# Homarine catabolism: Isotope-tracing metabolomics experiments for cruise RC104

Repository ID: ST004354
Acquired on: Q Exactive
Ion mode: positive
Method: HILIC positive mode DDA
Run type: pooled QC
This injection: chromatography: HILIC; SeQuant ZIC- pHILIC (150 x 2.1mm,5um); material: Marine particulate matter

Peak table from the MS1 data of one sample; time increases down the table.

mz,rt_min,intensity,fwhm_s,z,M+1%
237.091,10.39,1.2e4,8,-,-
549.064,10.41,3.6e4,36,-,-
184.984,10.41,2.2e4,74,-,-
869.079,10.41,1.9e4,27,-,-
88.040,10.41,1.8e4,9,-,-
158.117,10.41,1.4e4,15,-,-
102.022,10.41,1.4e4,10,-,-
340.123,10.41,1.3e4,10,-,-
66.035,10.41,1.2e4,13,-,-
606.061,10.43,4.5e4,34,-,-
718.021,10.43,4.4e4,66,-,-
817.076,10.43,1.4e4,7,-,-
872.575,10.43,1.4e4,25,-,-
104.107,10.43,1.0e4,8,-,-
88.064,10.46,5.2e4,59,-,-
723.052,10.46,4.5e4,52,-,-
557.052,10.46,4.2e4,38,-,-
193.089,10.46,2.9e4,13,-,-
713.565,10.46,2.7e4,36,-,-
554.556,10.46,2.6e4,32,-,-
242.222,10.46,2.2e4,19,-,-
821.069,10.46,1.8e4,40,-,-
656.069,10.46,1.7e4,32,-,-
174.004,10.46,1.4e4,71,-,-
202.107,10.46,9.7e3,9,-,-
84.058,10.47,3.3e4,9,-,-
870.079,10.47,3.3e4,30,-,-
714.563,10.47,2.6e4,17,-,-
819.072,10.47,1.9e4,34,-,-
147.092,10.47,1.9e4,32,-,-
823.066,10.47,1.4e4,19,-,-
160.021,10.47,8.5e3,19,-,-
497.059,10.49,5.3e4,40,-,-
500.053,10.49,1.2e4,13,-,-
148.007,10.49,9.2e3,20,-,-
71.038,10.51,2.8e4,33,-,-
873.573,10.51,1.8e4,23,1,87
394.048,10.51,1.4e4,19,-,-
196.067,10.51,9.7e3,8,-,-
604.064,10.54,3.8e4,16,-,-
660.063,10.54,3.7e4,21,-,-
365.550,10.54,3.4e4,17,-,-
232.044,10.54,2.9e4,41,-,-
236.986,10.54,2.8e4,57,-,-
553.557,10.54,2.7e4,28,-,-
289.041,10.54,2.6e4,48,-,-
223.954,10.54,2.5e4,31,-,-
151.042,10.54,2.5e4,16,-,-
878.067,10.54,2.4e4,34,1,52
473.553,10.54,1.4e4,9,-,-
343.005,10.54,1.2e4,45,-,-
345.002,10.54,1.1e4,25,-,-
501.053,10.56,5.8e4,42,-,-
442.059,10.56,5.0e4,37,-,-
395.047,10.56,5.0e4,35,-,-
344.041,10.56,4.4e4,37,-,-
608.058,10.56,3.6e4,23,-,-
417.554,10.56,3.5e4,28,-,-
105.090,10.56,2.6e4,59,-,-
552.559,10.56,2.6e4,43,-,-
84.058,10.56,2.5e4,21,-,-
495.063,10.56,2.1e4,42,-,-
260.987,10.56,1.9e4,67,-,-
366.548,10.56,1.8e4,41,-,-
141.067,10.56,1.6e4,25,-,-
104.037,10.56,1.5e4,18,-,-
247.165,10.56,1.3e4,14,-,-
871.077,10.58,5.4e4,32,-,-
312.547,10.58,4.1e4,33,-,-
389.056,10.58,4.0e4,36,-,-
658.065,10.58,3.5e4,21,-,-
341.045,10.58,2.8e4,36,-,-
662.059,10.58,2.4e4,36,-,-
359.508,10.58,2.2e4,23,-,-
364.551,10.58,2.0e4,33,-,-
416.556,10.58,1.8e4,14,-,-
551.560,10.58,1.8e4,35,-,-
360.507,10.58,1.8e4,24,-,-
601.018,10.58,1.6e4,54,-,-
174.010,10.58,1.3e4,62,-,-
339.048,10.60,5.6e4,33,-,-
445.054,10.60,4.4e4,29,-,-
93.055,10.60,4.3e4,16,-,-
609.056,10.60,3.8e4,40,-,-
418.553,10.60,3.6e4,27,-,-
421.548,10.60,2.6e4,20,-,-
555.554,10.60,2.3e4,19,-,-
186.964,10.60,1.9e4,47,-,-
238.984,10.60,1.7e4,57,-,-
315.050,10.60,1.5e4,14,-,-
367.497,10.60,1.5e4,35,-,-
443.057,10.60,1.4e4,11,-,-
188.968,10.60,1.2e4,7,-,-
74.531,10.60,1.2e4,17,-,-
875.571,10.60,9.6e3,23,-,-
392.287,10.60,8.4e3,19,-,-
419.551,10.63,4.2e4,32,-,-
313.053,10.63,3.4e4,18,-,-
337.051,10.63,3.3e4,31,-,-
313.545,10.63,2.5e4,10,-,-
310.550,10.63,2.4e4,31,-,-
392.051,10.63,2.3e4,17,-,-
760.027,10.63,2.3e4,25,-,-
127.039,10.63,1.8e4,16,-,-
73.035,10.63,1.4e4,36,-,-
741.097,10.63,1.4e4,39,-,-
367.547,10.63,1.3e4,8,-,-
162.128,10.63,1.2e4,31,-,-
97.029,10.65,5.2e4,19,-,-
300.165,10.65,5.2e4,18,-,-
197.010,10.65,3.4e4,45,-,-
420.550,10.65,3.3e4,24,-,-
877.068,10.65,3.2e4,40,-,-
600.019,10.65,2.5e4,34,-,-
145.049,10.65,2.3e4,16,-,-
358.510,10.65,2.2e4,46,-,-
712.566,10.65,2.1e4,28,-,-
202.093,10.65,1.7e4,18,-,-
215.088,10.65,1.6e4,35,-,-
607.059,10.67,5.7e4,40,-,-
98.060,10.67,4.4e4,32,-,-
85.029,10.67,4.1e4,19,-,-
163.060,10.67,3.7e4,15,-,-
182.970,10.67,3.6e4,49,-,-
311.548,10.67,3.4e4,38,-,-
708.072,10.67,2.1e4,45,-,-
187.978,10.67,1.3e4,60,-,-
186.185,10.67,9.3e3,15,-,-
86.084,10.70,2.8e4,58,-,-
165.961,10.70,2.5e4,72,-,-
95.050,10.70,2.4e4,18,-,-
128.983,10.70,2.3e4,62,-,-
397.044,10.70,1.6e4,49,-,-
558.051,10.70,1.6e4,32,-,-
164.136,10.70,1.6e4,82,-,-
225.020,10.70,1.1e4,7,-,-
165.147,10.70,9.6e3,15,-,-
112.062,10.70,9.0e3,14,-,-
314.544,10.72,1.3e4,19,-,-
159.030,10.72,1.1e4,27,-,-
184.967,10.74,4.2e4,47,-,-
90.061,10.74,1.8e4,46,-,-
93.022,10.74,1.2e4,14,-,-
599.021,10.76,2.0e4,36,-,-
153.986,10.76,1.3e4,53,-,-
329.134,10.79,5.1e4,28,-,-
172.152,10.79,9.5e3,10,-,-
185.987,10.81,1.7e4,58,-,-
217.107,10.81,1.2e4,13,-,-
174.988,10.83,4.1e4,56,-,-
143.055,10.83,1.2e4,19,-,-
213.981,10.83,1.0e4,12,-,-
245.095,10.83,9.1e3,18,-,-
170.951,10.85,1.3e4,57,-,-
146.010,10.85,1.3e4,22,-,-
74.531,10.85,1.2e4,26,-,-
95.050,10.88,3.1e4,29,-,-
200.001,10.88,1.9e4,62,-,-
199.007,10.88,1.5e4,54,-,-
160.977,10.88,1.3e4,11,-,-
361.505,10.88,1.1e4,9,-,-
236.074,10.88,1.1e4,8,-,-
157.938,10.88,1.1e4,15,-,-
180.105,10.88,1.0e4,7,-,-
162.015,10.88,8.7e3,9,-,-
273.050,10.88,7.6e3,13,-,-
204.123,10.90,3.1e4,28,-,-
248.124,10.90,2.4e4,37,-,-
171.994,10.92,3.3e4,64,-,-
124.006,10.92,2.7e4,52,-,-
234.989,10.92,2.3e4,46,-,-
203.043,10.92,1.3e4,12,-,-
110.072,10.92,1.0e4,17,-,-
711.568,10.92,8.9e3,9,-,-
102.536,10.92,8.2e3,8,-,-
173.021,10.95,2.0e4,29,-,-
348.148,10.95,1.5e4,28,-,-
259.129,10.96,3.3e4,16,-,-
712.567,10.96,1.0e4,14,-,-
173.059,10.96,1.0e4,8,-,-
101.108,10.99,5.5e4,25,-,-
310.053,10.99,1.4e4,29,-,-
171.010,10.99,1.4e4,41,-,-
186.054,10.99,1.3e4,26,-,-
175.123,10.99,1.3e4,50,-,-
155.981,11.01,4.0e4,74,-,-
138.022,11.01,2.9e4,48,-,-
269.027,11.01,1.8e4,21,-,-
211.978,11.01,1.3e4,42,-,-
201.011,11.01,1.3e4,37,-,-
97.040,11.01,1.1e4,36,-,-
165.147,11.01,9.8e3,9,-,-
128.071,11.01,9.4e3,9,-,-
167.093,11.03,4.3e4,31,-,-
167.958,11.03,2.9e4,51,-,-
260.055,11.03,1.4e4,21,-,-
189.123,11.03,1.2e4,17,-,-
279.159,11.03,1.2e4,8,-,-
177.095,11.03,1.1e4,14,-,-
253.141,11.05,4.2e4,19,-,-
115.060,11.05,2.2e4,33,-,-
140.011,11.05,2.2e4,29,-,-
228.232,11.05,1.6e4,37,-,-
279.950,11.05,1.6e4,41,-,-
218.964,11.05,1.2e4,54,-,-
112.076,11.05,1.1e4,6,-,-
600.020,11.05,1.1e4,18,-,-
146.081,11.05,9.7e3,28,-,-
172.955,11.05,9.7e3,27,-,-
168.096,11.07,5.8e4,32,-,-
174.994,11.07,5.6e4,57,-,-
104.074,11.07,4.4e4,20,-,-
244.202,11.07,4.0e4,12,-,-
275.135,11.07,3.2e4,28,-,-
175.108,11.07,2.6e4,16,-,-
122.085,11.07,2.1e4,10,-,-
186.971,11.07,1.9e4,51,-,-
133.968,11.07,1.4e4,55,-,-
116.107,11.07,1.4e4,64,-,-
188.968,11.07,1.1e4,29,-,-
199.014,11.09,2.6e4,58,-,-
167.086,11.09,2.4e4,33,-,-
278.140,11.09,2.4e4,17,-,-
147.076,11.09,1.8e4,32,-,-
213.981,11.09,1.3e4,25,-,-
193.126,11.09,1.3e4,18,-,-
251.111,11.09,1.2e4,8,-,-
101.977,11.09,1.2e4,10,-,-
253.183,11.09,9.6e3,6,-,-
300.131,11.11,4.0e4,19,2,61
115.059,11.11,3.2e4,72,-,-
151.083,11.11,3.1e4,16,-,-
162.015,11.11,1.3e4,21,-,-
174.112,11.11,1.1e4,12,-,-
198.128,11.11,9.1e3,9,-,-
65.027,11.11,8.6e3,24,-,-
91.543,11.14,1.8e4,30,-,-
191.103,11.14,1.6e4,24,-,-
146.980,11.14,1.5e4,56,-,-
74.033,11.14,1.5e4,75,-,-
160.097,11.14,1.4e4,13,-,-
180.105,11.14,1.2e4,9,-,-
202.003,11.14,1.2e4,20,-,-
266.913,11.14,1.1e4,14,-,-
599.021,11.14,1.1e4,9,-,-
217.107,11.14,9.5e3,20,-,-
176.992,11.16,1.8e4,56,-,-
90.526,11.16,1.7e4,30,-,-
130.086,11.16,1.6e4,63,-,-
170.958,11.18,5.6e4,57,-,-
275.955,11.18,2.7e4,40,-,-
258.990,11.18,2.0e4,31,-,-
234.929,11.18,1.5e4,33,-,-
183.030,11.18,1.4e4,23,-,-
245.095,11.18,1.3e4,13,-,-
291.933,11.21,3.7e4,36,-,-
217.118,11.21,2.7e4,16,-,-
250.128,11.21,2.4e4,27,-,-
269.924,11.21,1.3e4,12,-,-
158.081,11.21,1.2e4,14,-,-
144.138,11.21,1.2e4,19,-,-
302.907,11.21,1.2e4,22,-,-
99.044,11.21,1.1e4,14,-,-
275.909,11.21,1.1e4,13,-,-
307.904,11.21,1.1e4,16,-,-
146.010,11.21,1.1e4,9,-,-
185.027,11.21,7.8e3,9,-,-
161.092,11.22,5.3e4,20,-,-
385.849,11.22,2.4e4,25,1,41
295.927,11.22,2.4e4,25,-,-
161.063,11.22,1.6e4,17,-,-
293.930,11.25,4.6e4,38,-,-
293.924,11.25,4.2e4,29,-,-
313.882,11.25,2.8e4,34,-,-
315.880,11.25,2.7e4,34,-,-
250.906,11.25,2.4e4,34,-,-
277.906,11.25,2.0e4,33,-,-
305.900,11.25,1.7e4,25,-,-
311.885,11.25,1.5e4,15,-,-
236.926,11.25,1.3e4,38,-,-
303.909,11.25,1.2e4,20,-,-
159.030,11.25,1.1e4,36,-,-
301.906,11.27,4.1e4,27,-,-
277.953,11.27,3.5e4,36,-,-
263.932,11.27,2.9e4,32,-,-
96.081,11.27,8.9e3,12,-,-
290.930,11.29,3.7e4,36,-,-
269.105,11.29,3.3e4,19,-,-
303.903,11.29,3.2e4,53,-,-
117.955,11.29,3.1e4,44,-,-
383.852,11.29,2.4e4,20,-,-
117.991,11.29,2.0e4,29,-,-
285.144,11.29,1.7e4,20,-,-
295.921,11.29,1.2e4,11,-,-
236.074,11.29,1.1e4,31,-,-
462.806,11.29,1.0e4,9,-,-
145.133,11.31,5.6e4,19,-,-
265.929,11.31,4.1e4,48,-,-
198.965,11.31,4.1e4,90,-,-
95.050,11.31,3.3e4,7,-,-
99.980,11.31,3.2e4,42,-,-
252.904,11.31,3.1e4,19,-,-
288.933,11.31,3.0e4,33,-,-
267.926,11.31,2.8e4,51,-,-
292.927,11.31,2.4e4,60,-,-
299.909,11.31,2.2e4,49,-,-
296.882,11.31,1.9e4,21,-,-
246.110,11.31,1.8e4,17,-,-
279.903,11.31,1.5e4,54,-,-
354.088,11.31,1.5e4,30,-,-
254.901,11.31,1.4e4,16,-,-
317.877,11.31,1.4e4,40,-,-
91.042,11.31,1.4e4,54,-,-
163.012,11.31,1.2e4,42,-,-
236.971,11.31,1.2e4,13,-,-
159.936,11.31,1.1e4,17,-,-
223.096,11.31,9.9e3,35,-,-
89.071,11.31,9.4e3,11,-,-
111.056,11.31,8.4e3,24,-,-
180.073,11.33,3.7e4,22,-,-
145.001,11.33,3.4e4,48,-,-
144.004,11.33,3.1e4,28,-,-
200.962,11.33,2.9e4,98,-,-
215.089,11.33,2.2e4,12,-,-
232.940,11.33,1.6e4,20,-,-
305.907,11.33,1.6e4,43,-,-
102.055,11.33,1.4e4,26,-,-
68.050,11.33,1.1e4,115,-,-
160.977,11.33,9.9e3,16,-,-
332.075,11.33,9.5e3,27,-,-
259.987,11.36,5.5e4,25,-,-
216.963,11.36,4.1e4,11,-,-
218.139,11.36,2.6e4,21,-,-
292.887,11.36,2.3e4,10,-,-
294.885,11.36,2.3e4,29,-,-
73.065,11.36,2.1e4,38,-,-
261.984,11.36,2.0e4,27,-,-
276.951,11.36,1.8e4,7,-,-
234.973,11.36,1.7e4,20,-,-
292.020,11.36,1.6e4,17,-,-
256.263,11.36,1.2e4,43,-,-
294.017,11.36,1.1e4,11,-,-
279.159,11.36,9.3e3,7,-,-
214.974,11.38,5.4e4,11,-,-
256.987,11.38,3.4e4,5,-,-
242.987,11.38,3.4e4,14,-,-
288.973,11.38,3.0e4,11,-,-
260.953,11.38,2.6e4,14,-,-
262.950,11.38,2.0e4,19,-,-
217.007,11.38,1.9e4,12,-,-
244.984,11.38,1.8e4,21,-,-
316.056,11.38,1.5e4,5,-,-
189.027,11.38,1.4e4,7,-,-
195.049,11.38,1.3e4,11,-,-
259.107,11.38,1.2e4,17,-,-
244.018,11.38,1.1e4,9,-,-
144.102,11.38,1.0e4,7,-,-
286.976,11.40,4.7e4,11,-,-
216.971,11.40,2.9e4,8,-,-
220.118,11.40,2.4e4,25,-,-
280.043,11.40,1.7e4,13,-,-
219.005,11.40,1.4e4,19,-,-
234.185,11.40,1.4e4,17,-,-
139.972,11.40,1.4e4,9,-,-
153.090,11.42,4.9e4,5,-,-
117.114,11.42,3.0e4,5,-,-
296.046,11.42,2.5e4,13,-,-
74.061,11.42,2.3e4,58,-,-
133.074,11.42,1.9e4,16,-,-
175.071,11.42,1.8e4,20,-,-
142.048,11.42,1.8e4,20,-,-
252.068,11.42,1.7e4,15,-,-
126.077,11.42,1.0e4,24,-,-
392.287,11.42,9.0e3,19,-,-
193.133,11.42,8.9e3,20,-,-
210.051,11.45,5.0e4,6,-,-
184.045,11.45,4.9e4,11,-,-
151.035,11.45,4.7e4,56,-,-
321.106,11.45,3.7e4,13,-,-
140.067,11.45,3.3e4,118,-,-
179.054,11.45,2.5e4,23,-,-
167.061,11.45,1.9e4,76,-,-
164.612,11.45,1.6e4,8,-,-
203.040,11.45,1.6e4,11,-,-
143.045,11.45,1.3e4,15,-,-
274.274,11.45,1.3e4,57,-,-
280.002,11.45,1.2e4,39,-,-
91.053,11.45,1.0e4,20,-,-
98.985,11.45,8.9e3,12,-,-
99.056,11.45,8.9e3,19,-,-
123.686,11.45,8.1e3,22,-,-
165.051,11.47,5.1e4,13,-,-
100.112,11.47,4.1e4,83,-,-
142.002,11.47,3.6e4,45,-,-
168.025,11.47,2.4e4,57,-,-
181.048,11.47,2.1e4,23,-,-
209.052,11.47,2.0e4,13,-,-
329.964,11.47,1.7e4,30,-,-
354.977,11.47,1.7e4,62,-,-
184.073,11.47,1.3e4,16,-,-
